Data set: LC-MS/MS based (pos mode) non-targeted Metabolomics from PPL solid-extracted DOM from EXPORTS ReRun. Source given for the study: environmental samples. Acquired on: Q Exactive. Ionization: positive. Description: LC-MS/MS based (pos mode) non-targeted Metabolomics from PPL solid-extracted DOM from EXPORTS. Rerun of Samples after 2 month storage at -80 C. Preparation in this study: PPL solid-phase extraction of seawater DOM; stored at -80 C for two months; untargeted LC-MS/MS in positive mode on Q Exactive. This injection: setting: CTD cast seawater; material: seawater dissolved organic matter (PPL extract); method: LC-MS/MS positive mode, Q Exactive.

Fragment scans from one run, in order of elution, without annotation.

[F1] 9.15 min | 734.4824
69.0754 28
74.0970 999
75.1001 28
125.0777 26
147.1856 97
183.1621 481
185.1593 432
274.2809 30
294.2244 40
303.3187 38
403.2913 37
449.1975 29
566.2682 27
698.5520 30

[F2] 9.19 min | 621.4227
57.0707 24
74.0970 999
147.1856 116
183.1622 557
185.1591 133
223.2033 30

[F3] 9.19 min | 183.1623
56.9429 60
57.0707 109
72.9379 153
74.0970 999
90.9481 78
98.9843 76
105.0339 339
113.9639 358
131.9744 192
137.0021 79
141.9589 61
155.9746 89
159.9690 146
168.0936 71

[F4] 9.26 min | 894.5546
74.0971 869
147.1855 165
165.9981 54
183.1621 999
185.1601 308
292.2282 54
303.3283 82
401.2932 190
403.2907 199
486.7621 50
563.9918 60
689.9041 51

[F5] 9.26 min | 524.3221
57.0706 111
61.0437 28
74.0971 999
75.1000 33
216.9823 334
258.2393 34
264.8608 33
279.0032 31
303.3218 70
439.4456 31

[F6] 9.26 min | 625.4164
57.0706 46
74.0970 999
75.1005 51
147.1855 64
183.1616 192
185.1595 270
303.3395 69
330.3768 39
426.9485 39
549.4699 45

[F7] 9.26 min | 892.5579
74.0970 719
147.1853 135
183.1621 999
185.1609 114
201.0129 54
242.7728 57
292.2268 126
347.4082 56
398.3799 63
401.2946 242
403.2912 179
529.4406 61
645.8889 61
650.4208 48

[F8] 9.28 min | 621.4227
74.0970 999
147.1856 100
183.1623 493
185.1593 115

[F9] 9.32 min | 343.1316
91.0547 82
95.0158 102
95.0858 95
109.1006 75
116.0009 54
145.1004 55
157.1007 72
171.1173 79
195.1167 57
255.1042 54
283.1670 77
343.1300 999

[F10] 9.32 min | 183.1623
57.0706 130
72.9377 142
74.0970 999
90.9480 69
95.0863 67
105.0337 116
113.9638 349
118.9917 77
131.9742 145
137.0022 70
141.9584 79
155.9747 100
159.9691 100
177.9565 72

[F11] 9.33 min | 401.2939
57.0705 23
74.0970 999
80.9486 26
147.1857 46
183.1620 103
343.1306 103

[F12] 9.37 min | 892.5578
71.0586 47
74.0970 694
147.1855 176
183.1622 999
185.1587 130
217.9286 166
217.9554 202
261.0916 52
292.1918 60
292.2299 82
303.3376 101
401.2915 199
403.2915 88
728.7599 59

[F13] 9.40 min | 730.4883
74.0970 999
147.1856 136
183.1622 721
185.1592 143
292.2276 42
294.2254 27

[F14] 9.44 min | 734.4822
74.0970 999
75.1000 36
104.9881 24
147.1859 134
183.1624 435
184.1647 45
185.1593 450
223.7978 54
238.9181 26
294.2238 28

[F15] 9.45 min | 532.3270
57.0706 101
57.9675 32
74.0970 999
99.9565 36
121.0106 37
220.9939 122
456.8744 34

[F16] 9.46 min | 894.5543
74.0970 609
147.1854 150
183.1621 999
185.1590 274
224.9885 66
292.2285 52
294.2266 57
401.2930 143
403.2910 237

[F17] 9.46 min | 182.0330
58.9540 75
82.9018 34
83.0859 28
96.9723 32
99.9804 240
102.0801 28
117.9907 854
135.9279 30
136.0011 999
140.9514 30
141.0064 72
153.0657 38
154.0730 157
159.0168 146

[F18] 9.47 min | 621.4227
74.0970 999
147.1856 106
183.1623 555
185.1591 164

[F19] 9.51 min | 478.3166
57.0705 90
74.0970 999
303.3144 56
317.9089 40

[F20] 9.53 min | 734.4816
57.0706 46
66.9818 21
74.0970 999
147.1854 109
170.1824 22
183.1622 496
184.1659 45
185.1594 446
245.0639 26
296.2238 26
303.3283 32
431.7019 27

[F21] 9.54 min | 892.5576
74.0970 759
147.1857 110
183.1624 999
185.1597 109
195.9339 56
219.1496 274
292.2284 119
401.2921 341
403.2878 132
737.6895 64
809.6315 59

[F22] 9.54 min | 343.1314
57.0705 84
69.0707 122
74.0972 148
95.0162 156
105.0705 87
131.0494 270
157.1016 148
179.1069 150
234.8210 94
251.1450 95
269.1536 120
297.1876 125
311.1637 216
343.1292 999

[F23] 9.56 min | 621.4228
74.0970 999
147.1857 82
183.1623 467
185.1591 119

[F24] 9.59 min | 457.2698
57.0706 103
74.0970 999
126.0912 28
181.0648 401
267.1022 22

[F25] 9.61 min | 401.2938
57.0705 46
74.0970 999
80.9484 34
107.0866 22
147.1855 40
183.1632 117
282.2783 25
303.3083 21
303.3416 24
343.1314 143

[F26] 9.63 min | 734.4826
74.0970 999
75.1003 30
147.1859 92
183.1623 408
184.1664 32
185.1591 381
690.3751 31

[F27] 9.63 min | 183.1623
57.0707 106
72.9377 207
74.0971 999
90.9481 72
104.0624 54
105.0339 84
113.9639 471
118.9920 106
131.9744 253
137.0023 144
141.9588 98
155.0853 65
155.9746 86
159.9694 136

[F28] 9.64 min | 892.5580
74.0970 832
147.1858 93
179.9406 56
183.1622 999
185.1594 110
292.2275 88
303.3279 186
303.3682 45
401.2931 221
403.2879 156
523.6949 49
590.0021 53
740.2534 52

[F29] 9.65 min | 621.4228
74.0970 999
147.1853 98
183.1623 523
185.1592 126
621.4142 22

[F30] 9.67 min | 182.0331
58.9542 135
99.9804 266
117.9907 857
132.9976 35
136.0011 999
141.0065 105
159.0173 194
